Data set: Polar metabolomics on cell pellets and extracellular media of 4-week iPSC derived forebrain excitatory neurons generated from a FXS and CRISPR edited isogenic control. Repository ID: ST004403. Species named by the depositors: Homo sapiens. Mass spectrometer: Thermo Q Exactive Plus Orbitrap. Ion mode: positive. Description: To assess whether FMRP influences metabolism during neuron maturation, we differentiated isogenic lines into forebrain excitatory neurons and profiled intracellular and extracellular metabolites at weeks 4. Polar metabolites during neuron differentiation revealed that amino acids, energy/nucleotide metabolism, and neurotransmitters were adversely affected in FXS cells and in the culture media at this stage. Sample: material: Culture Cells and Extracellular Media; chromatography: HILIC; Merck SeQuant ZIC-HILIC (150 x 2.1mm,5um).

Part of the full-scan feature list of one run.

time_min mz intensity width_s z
2.66 466.048 7.0e4 33 -
2.66 460.040 6.5e4 36 -
2.66 173.129 5.7e4 145 -
2.66 655.153 4.7e4 20 -
2.66 269.100 4.4e4 46 -
2.66 550.030 3.3e4 6 -
2.68 181.026 3.8e5 16 -
2.68 267.145 1.9e5 23 1
2.68 400.129 5.8e4 39 -
2.68 255.145 4.6e4 13 -
2.68 150.128 3.7e4 26 -
2.70 137.071 1.5e5 23 -
2.70 222.053 1.5e5 14 -
2.70 198.053 1.1e5 16 -
2.70 400.080 4.9e4 20 -
2.70 174.055 4.9e4 22 -
2.70 234.918 4.5e4 25 -
2.70 133.076 4.0e4 23 -
2.70 197.129 3.2e4 10 -
2.70 259.190 3.1e4 14 -
2.73 87.056 1.1e5 29 -
2.73 122.060 2.8e4 22 -
2.75 108.056 6.4e4 42 -
2.75 167.107 4.6e4 30 -
2.75 134.118 3.6e4 30 -
2.75 88.051 3.4e4 12 -
2.75 144.077 3.2e4 15 -
2.78 112.087 5.4e5 32 -
2.78 152.082 1.4e5 78 -
2.78 266.080 5.9e4 30 -
2.78 229.119 4.1e4 20 -
2.78 104.037 4.0e4 57 -
2.78 205.109 3.4e4 20 -
2.78 78.956 3.2e4 20 -
2.78 158.093 3.0e4 10 -
2.80 138.091 1.4e5 22 -
2.80 98.080 4.3e4 38 -
2.80 132.066 3.6e4 36 -
2.80 173.082 3.6e4 13 -
2.80 204.124 3.4e4 25 -
2.80 96.064 3.4e4 13 -
2.83 151.096 4.6e5 20 1
2.83 242.284 2.0e5 28 1
2.83 165.077 4.3e4 46 -
2.83 81.070 3.7e4 48 -
2.83 230.139 3.5e4 10 -
2.83 161.092 3.0e4 22 -
2.85 168.123 9.2e4 19 -
2.85 89.060 7.7e4 23 -
2.85 130.065 6.7e4 16 -
2.85 143.118 6.3e4 75 -
2.85 111.067 4.1e4 9 -
2.85 183.113 4.0e4 22 -
2.85 146.165 3.9e4 12 -
2.85 236.165 3.7e4 62 -
2.85 154.990 3.2e4 29 -
2.87 98.061 1.0e5 149 -
2.87 147.055 5.8e4 36 -
2.87 202.073 5.1e4 39 -
2.87 152.057 4.2e4 26 -
2.87 116.082 4.0e4 16 -
2.87 135.081 3.9e4 13 -
2.87 170.129 2.9e4 26 -
2.90 101.108 1.2e5 39 -
2.90 110.060 1.1e5 32 -
2.90 132.045 7.6e4 13 -
2.90 157.076 4.8e4 12 -
2.90 133.064 3.9e4 48 -
2.90 221.017 3.9e4 12 -
2.92 158.060 8.9e4 17 -
2.92 532.439 3.3e4 25 -
2.95 212.091 7.2e4 13 -
2.95 155.076 4.0e4 13 -
2.95 118.069 2.9e4 13 -
2.97 161.071 1.1e5 16 -
2.97 166.123 4.2e4 15 -
2.97 195.088 4.0e4 16 -
2.97 531.408 3.5e4 22 -
2.97 140.057 3.5e4 45 -
3.00 910.256 4.0e4 48 -
3.00 223.169 3.1e4 16 -
3.00 286.238 2.7e4 9 -
3.02 181.108 1.3e5 25 -
3.02 225.111 1.2e5 19 -
3.02 980.277 6.9e4 99 -
3.02 110.097 4.8e4 36 -
3.02 207.124 3.8e4 57 -
3.02 87.045 3.4e4 17 -
3.02 229.119 2.9e4 13 -
3.02 280.163 2.9e4 12 -
3.04 112.087 5.8e5 46 -
3.04 102.128 5.3e5 136 -
3.04 204.088 1.8e5 78 -
3.04 89.071 1.0e5 139 -
3.04 296.044 4.8e4 15 -
3.04 127.062 3.8e4 32 -
3.07 126.078 7.6e4 26 -
3.07 215.158 4.0e4 35 -
3.07 339.264 3.5e4 32 -
3.07 257.150 3.5e4 17 -
